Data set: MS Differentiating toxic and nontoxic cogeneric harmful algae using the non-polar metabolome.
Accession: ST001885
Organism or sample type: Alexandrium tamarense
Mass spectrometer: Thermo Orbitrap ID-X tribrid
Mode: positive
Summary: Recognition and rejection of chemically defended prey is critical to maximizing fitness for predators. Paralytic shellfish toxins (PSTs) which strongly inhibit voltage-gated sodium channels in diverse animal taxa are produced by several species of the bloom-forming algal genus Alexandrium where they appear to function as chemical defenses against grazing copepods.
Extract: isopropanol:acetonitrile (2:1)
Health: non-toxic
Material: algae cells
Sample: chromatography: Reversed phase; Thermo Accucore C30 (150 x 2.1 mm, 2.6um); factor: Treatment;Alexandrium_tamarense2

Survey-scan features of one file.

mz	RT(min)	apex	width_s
693.614	5.72	7.8e5	7
617.514	5.72	6.8e5	5
826.619	5.72	6.1e5	4
639.496	5.73	3.0e6	4
1232.003	5.73	1.3e6	3
594.630	5.73	7.3e5	4
497.457	5.73	6.1e5	5
733.609	5.73	5.2e6	7
1058.802	5.73	4.2e6	4
1072.818	5.73	2.6e6	4
849.517	5.73	2.2e6	4
1016.755	5.73	1.9e6	4
688.588	5.73	1.2e6	5
643.530	5.73	1.2e6	4
993.679	5.73	8.0e5	5
758.593	5.73	6.3e5	6
1282.018	5.73	6.1e5	5
755.591	5.74	3.4e6	3
658.577	5.74	8.3e5	6
766.577	5.75	3.1e6	6
907.522	5.75	2.8e6	4
778.667	5.75	1.3e6	4
820.714	5.75	1.0e6	4
942.549	5.76	1.6e6	5
707.594	5.76	1.2e6	7
982.771	5.76	1.0e6	5
912.692	5.76	9.1e5	6
996.786	5.76	6.6e5	6
1026.653	5.77	3.3e6	5
961.530	5.77	1.2e6	6
978.718	5.77	6.7e5	14
592.530	5.77	6.5e5	10
1040.669	5.78	1.9e6	6
938.540	5.78	1.5e6	5
686.572	5.79	4.2e6	4
691.527	5.79	8.3e5	4
1038.739	5.80	5.3e6	4
1122.833	5.80	4.0e6	4
1066.771	5.81	2.9e6	4
1043.695	5.81	1.4e6	4
762.603	5.81	7.8e5	6
630.582	5.81	6.4e5	4
566.551	5.82	7.6e5	5
812.619	5.83	1.3e6	5
672.593	5.84	4.8e6	5
616.551	5.84	1.3e6	4
806.591	5.84	1.0e6	4
627.535	5.84	6.3e5	9
1242.023	5.85	9.8e5	4
621.507	5.85	6.8e5	4
523.472	5.86	4.2e6	4
568.530	5.86	3.5e6	4
540.499	5.86	2.2e6	5
610.577	5.86	2.1e6	5
614.514	5.86	1.8e6	5
545.454	5.86	1.4e6	5
291.232	5.86	7.9e5	10
624.593	5.86	7.7e5	6
295.263	5.87	6.9e5	5
1208.003	5.88	2.4e6	3
575.503	5.88	1.4e6	4
638.572	5.88	9.2e5	4
636.556	5.94	2.7e6	4
641.512	5.94	8.0e5	4
436.342	5.95	1.4e6	43
762.603	5.97	2.0e6	5
413.266	5.98	7.5e5	22
958.771	5.99	3.4e6	5
888.692	5.99	2.5e6	5
972.786	5.99	2.3e6	5
916.724	5.99	1.9e6	4
893.648	5.99	1.0e6	4
665.512	6.01	7.3e5	6
588.535	6.01	6.2e5	10
660.556	6.02	2.9e6	6
560.504	6.02	8.0e5	5
351.253	6.04	2.4e6	4
629.550	6.05	5.0e6	4
938.708	6.08	4.1e6	7
966.739	6.08	2.4e6	6
982.771	6.08	1.1e6	6
1008.786	6.08	5.3e6	6
1022.802	6.08	3.1e6	6
614.514	6.08	1.9e6	6
943.663	6.08	1.4e6	6
642.546	6.08	1.1e6	6
912.692	6.08	8.4e5	7
940.715	6.11	7.2e5	6
769.607	6.11	6.1e5	3
716.655	6.12	8.0e5	6
907.663	6.12	7.1e5	5
615.496	6.12	7.0e5	6
1040.755	6.12	6.1e5	5
1280.075	6.13	3.4e6	4
610.541	6.13	2.0e6	6
1218.023	6.13	9.2e5	4
902.708	6.13	9.2e5	5
584.525	6.13	9.1e5	5
673.588	6.13	7.6e5	5
1244.039	6.14	1.0e6	4
667.506	6.14	7.4e5	5
687.603	6.15	6.2e5	4
832.606	6.17	2.6e6	5
565.567	6.19	3.7e6	5
652.672	6.19	2.8e6	6
666.687	6.19	2.6e6	5
610.625	6.19	8.9e5	6
1054.684	6.19	3.3e6	5
1068.700	6.19	2.6e6	5
952.724	6.19	1.1e6	6
820.607	6.19	8.2e5	5
808.609	6.19	7.2e5	6
636.556	6.20	2.2e6	5
736.588	6.20	1.2e6	6
762.603	6.20	9.0e5	5
980.755	6.20	7.5e5	6
830.687	6.22	1.7e6	4
566.514	6.22	1.1e6	4
957.679	6.22	8.6e5	6
788.640	6.22	7.5e5	5
760.609	6.23	1.1e6	5
594.546	6.23	1.0e6	5
844.703	6.23	9.6e5	4
953.727	6.23	7.7e5	6
549.488	6.23	7.0e5	5
636.593	6.23	6.3e5	4
958.771	6.27	1.0e6	4
1060.818	6.28	1.5e6	4
888.692	6.28	8.2e5	4
990.739	6.29	1.5e6	5
1074.833	6.29	9.9e5	4
784.666	6.29	9.5e5	6
713.590	6.30	1.2e6	3
1018.771	6.30	6.2e5	4
925.488	6.31	4.4e6	4
616.509	6.31	9.0e5	5
959.493	6.31	1.9e6	4
1030.603	6.31	1.6e6	4
712.588	6.32	3.8e6	4
810.624	6.32	2.0e6	4
894.718	6.32	1.3e6	4
965.480	6.32	1.3e6	4
942.739	6.32	1.2e6	4
1044.619	6.32	9.1e5	4
838.655	6.32	7.3e5	3
691.527	6.33	4.5e6	6
838.677	6.33	3.4e6	4
984.786	6.33	3.4e6	4
914.708	6.33	3.4e6	4
714.603	6.33	2.3e6	6
998.802	6.33	2.2e6	4
478.389	6.33	2.1e6	43
880.703	6.33	1.8e6	5
669.545	6.33	7.5e5	5
1360.065	6.33	7.3e5	4
792.671	6.33	6.6e5	5
644.561	6.34	4.4e6	4
908.755	6.34	3.9e6	4
922.771	6.34	2.2e6	4
866.708	6.34	1.3e6	4
843.632	6.34	6.7e5	4
660.556	6.35	2.8e6	6
900.729	6.35	2.1e6	4
940.724	6.35	1.6e6	4
836.640	6.35	9.9e5	4
649.517	6.35	8.9e5	4
1024.817	6.35	8.6e5	4
1008.786	6.36	1.9e6	4
938.708	6.36	1.7e6	5
1010.802	6.36	1.6e6	4
906.718	6.36	1.1e6	4
1022.802	6.36	1.0e6	5
747.625	6.37	2.1e6	6
966.739	6.37	7.6e5	6
965.727	6.38	6.4e5	8
1166.787	6.40	1.1e6	4
1034.802	6.40	9.3e5	6
1254.866	6.40	8.9e5	4
842.687	6.40	7.4e5	6
906.682	6.40	6.4e5	4
820.607	6.40	6.2e5	4
672.593	6.41	2.9e6	4
906.661	6.41	1.9e6	4
866.630	6.41	1.4e6	4
883.585	6.41	1.2e6	3
1054.684	6.41	1.2e6	4
677.548	6.41	7.0e5	4
700.624	6.41	6.6e5	4
911.745	6.42	9.6e5	4
1068.700	6.42	9.3e5	4
1092.738	6.42	4.7e6	4
1070.823	6.42	1.3e6	6
788.661	6.42	9.3e5	4
850.656	6.42	6.6e5	5
762.709	6.43	1.7e6	4
952.703	6.43	1.2e6	5
857.648	6.43	1.2e6	3
880.724	6.43	6.6e5	3
697.586	6.44	4.0e6	4
852.693	6.44	2.0e6	4
720.662	6.44	1.8e6	3
964.724	6.44	1.0e6	9
788.724	6.44	8.6e5	4
1007.753	6.44	6.5e5	13
776.724	6.44	6.4e5	4
883.664	6.44	6.2e5	4
859.252	6.44	6.2e5	3
832.241	6.45	4.9e6	3
904.703	6.45	2.2e6	9
723.601	6.45	2.0e6	4
854.630	6.45	1.4e6	5
1380.913	6.45	1.0e6	4
746.677	6.45	9.8e5	3
659.484	6.45	6.8e5	3
1155.047	6.46	2.4e6	3
878.708	6.46	1.4e6	4
872.698	6.46	1.1e6	5
1030.750	6.46	8.7e5	19
1028.734	6.46	6.5e5	6
391.284	6.47	5.3e6	7
890.708	6.47	2.9e6	3
551.503	6.47	2.4e6	4
852.671	6.47	1.4e6	8
1006.749	6.47	9.6e5	10
960.786	6.47	9.5e5	4
896.698	6.47	6.8e5	7
371.316	6.48	1.8e6	20
946.713	6.48	7.2e5	10
313.274	6.49	2.6e6	3
878.687	6.49	2.3e6	6
339.289	6.49	1.5e6	4
595.530	6.49	1.2e6	3
710.593	6.49	1.2e6	3
923.717	6.49	8.8e5	9
640.588	6.49	8.5e5	3
1002.833	6.49	7.1e5	3
980.734	6.49	6.7e5	16
812.619	6.49	6.3e5	4
940.723	6.50	4.2e6	4
743.559	6.50	3.6e6	4
525.488	6.50	2.7e6	4
542.514	6.50	2.5e6	4
596.645	6.50	2.4e6	5
916.724	6.50	1.3e6	3
1104.063	6.50	1.3e6	3
1338.081	6.50	7.0e5	4
955.722	6.50	7.0e5	9
902.687	6.51	1.9e6	14
736.609	6.51	1.6e6	4
610.661	6.51	1.6e6	5
864.693	6.51	1.2e6	8
535.556	6.51	1.0e6	4
648.593	6.52	3.2e6	4
903.563	6.52	1.5e6	3
1010.802	6.52	1.4e6	4
1024.818	6.52	9.5e5	5
653.548	6.52	7.5e5	3
883.643	6.52	7.2e5	8
570.546	6.52	6.5e5	4
638.572	6.53	4.5e6	4
643.527	6.53	1.1e6	4
749.570	6.53	1.0e6	9
1238.050	6.53	1.0e6	4
838.677	6.53	9.8e5	4
790.656	6.53	9.2e5	6
730.598	6.53	6.5e5	3
856.703	6.54	1.5e6	4
769.574	6.54	1.1e6	3
678.567	6.54	8.0e5	3
688.609	6.54	6.9e5	4
688.588	6.54	6.7e5	4
934.771	6.54	6.5e5	8
895.621	6.54	2.9e6	3
918.698	6.54	1.6e6	3
903.690	6.54	1.4e6	12
667.527	6.54	1.2e6	4
792.614	6.54	1.1e6	3
681.582	6.54	9.9e5	6
1259.822	6.54	7.8e5	3
904.724	6.54	6.7e5	3
1254.866	6.55	5.3e6	3
876.672	6.55	2.6e6	10
880.702	6.55	1.3e6	6
922.714	6.55	1.2e6	10
1389.859	6.55	7.4e5	3
792.650	6.55	6.1e5	3
1116.771	6.56	2.8e6	4
1355.806	6.56	2.2e6	4
1372.832	6.56	1.6e6	4
742.656	6.56	7.5e5	3
973.509	6.56	7.2e5	3
958.750	6.56	7.0e5	5
899.717	6.56	6.7e5	14
826.713	6.57	1.6e6	4
840.671	6.57	1.1e6	4
1004.734	6.57	7.5e5	13
908.677	6.58	5.1e6	3
950.723	6.58	3.4e6	3
885.601	6.58	3.1e6	4
868.645	6.58	2.8e6	3
964.739	6.58	2.3e6	3
703.564	6.59	2.4e6	4
726.640	6.59	2.2e6	3
892.645	6.59	1.5e6	3
675.604	6.59	1.5e6	4
907.656	6.59	9.5e5	3
728.583	6.59	9.2e5	3
978.776	6.59	6.5e5	4
944.755	6.60	2.8e6	3
804.614	6.60	2.8e6	4
942.739	6.60	9.7e5	9
921.679	6.61	2.0e6	4
856.645	6.61	1.4e6	4
762.625	6.61	7.8e5	3
748.567	6.62	1.8e6	5
652.624	6.62	1.4e6	4
1194.785	6.62	6.4e5	4
413.266	6.62	6.4e5	7
638.608	6.63	3.5e6	4
596.561	6.63	2.2e6	4
573.485	6.63	1.5e6	3
994.771	6.64	2.4e6	4
971.695	6.64	2.2e6	3
928.760	6.64	1.7e6	3
1369.821	6.65	1.6e6	4
822.682	6.65	8.2e5	4
1022.802	6.65	7.8e5	4
295.263	6.65	7.4e5	4
479.392	6.65	7.3e5	10
909.658	6.65	7.2e5	7
1062.833	6.65	4.6e6	3
1076.849	6.65	2.7e6	3
798.640	6.65	2.1e6	5
1386.848	6.65	1.3e6	4
883.643	6.65	1.2e6	5
1097.759	6.65	9.0e5	2
1020.786	6.65	7.3e5	4
1012.818	6.65	6.1e5	7
1582.138	6.66	2.6e6	3
854.687	6.66	1.3e6	8
1250.917	6.66	1.3e6	4
1200.901	6.66	7.8e5	3
1254.866	6.66	7.1e5	3
1142.953	6.66	6.4e5	3
1099.709	6.67	1.8e6	3
862.713	6.67	1.2e6	3
906.776	6.67	1.1e6	3
730.598	6.67	9.5e5	3
802.656	6.67	9.3e5	6
974.781	6.67	8.8e5	4
818.630	6.67	8.0e5	4
972.729	6.67	7.9e5	10
948.765	6.67	7.9e5	7
1092.771	6.67	7.3e5	4
1275.849	6.67	6.5e5	4
904.703	6.68	5.2e6	13
1120.769	6.68	2.5e6	3
688.588	6.68	2.2e6	4
618.525	6.68	1.4e6	3
910.714	6.68	8.1e5	6
928.703	6.68	7.6e5	11
598.577	6.69	3.6e6	3
934.692	6.69	1.9e6	3
692.583	6.69	1.4e6	3
990.755	6.69	1.3e6	3
898.713	6.69	9.7e5	10
740.640	6.69	8.9e5	3
784.624	6.69	6.7e5	3
952.739	6.70	3.9e6	3
894.661	6.70	3.8e6	3
906.260	6.70	2.8e6	3
910.692	6.70	2.5e6	3
976.739	6.70	2.5e6	3
966.755	6.70	2.1e6	3
806.687	6.70	1.6e6	3
948.729	6.70	1.5e6	9
911.617	6.70	1.1e6	3
888.620	6.70	9.9e5	3
698.572	6.70	8.5e5	3
1112.870	6.70	8.4e5	3
954.718	6.70	8.2e5	6
994.722	6.71	1.3e6	4
908.734	6.71	9.0e5	5
806.630	6.72	3.5e6	3
1332.913	6.72	1.6e6	4
742.598	6.72	1.6e6	4
1502.984	6.72	1.1e6	3
1802.358	6.72	6.6e5	2
782.645	6.73	1.6e6	6
1824.450	6.73	1.5e6	3
1777.356	6.73	1.0e6	4
593.598	6.74	3.5e6	3
1800.293	6.74	2.1e6	3
1761.403	6.74	1.9e6	3
694.719	6.74	1.3e6	4
884.697	6.74	1.2e6	3
1799.289	6.74	1.1e6	3
974.673	6.74	7.8e5	6
694.577	6.74	6.9e5	6
1118.787	6.75	5.2e6	4
